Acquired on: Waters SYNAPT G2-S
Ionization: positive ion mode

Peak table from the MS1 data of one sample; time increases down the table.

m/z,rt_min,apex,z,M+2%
772.5854,2.45,1.1e3,-,-
817.6209,2.45,9.9e2,1,-
791.5644,2.45,9.3e2,-,-
829.5040,2.45,7.5e2,-,-
212.2365,2.45,5.9e2,-,-
847.5293,2.51,1.4e3,-,-
466.2835,2.51,1.1e3,-,-
297.0457,2.51,9.7e2,-,-
363.1404,2.51,8.4e2,-,-
416.0353,2.51,7.3e2,-,-
614.1786,2.51,7.2e2,-,-
451.1919,2.51,7.2e2,-,-
553.2418,2.51,6.9e2,-,-
111.0915,2.51,6.1e2,-,-
426.3555,2.57,1.4e3,-,-
555.3512,2.57,1.3e3,-,-
848.5571,2.57,1.1e3,-,-
266.9984,2.57,1.1e3,-,-
103.9557,2.57,8.2e2,-,-
195.1858,2.57,7.4e2,-,-
594.3753,2.65,9.5e2,-,-
536.2623,2.65,9.1e2,-,-
522.2839,2.65,8.7e2,-,-
222.0977,2.65,6.4e2,-,-
347.1828,2.65,6.1e2,-,-
538.2547,2.71,1.4e3,-,-
154.0975,2.71,1.1e3,-,-
598.2930,2.71,1.1e3,-,-
609.3925,2.71,9.4e2,-,-
813.6819,2.71,9.1e2,-,-
192.1382,2.71,6.6e2,-,-
219.1870,2.71,6.1e2,-,-
636.3869,2.71,5.9e2,-,-
671.3223,2.71,5.9e2,-,-
846.5213,2.79,1.0e3,-,-
574.2188,2.79,1.0e3,-,-
122.0608,2.79,5.0e2,-,-
159.0079,2.85,1.2e3,-,-
375.2133,2.85,8.0e2,-,-
143.0304,2.93,1.3e3,-,-
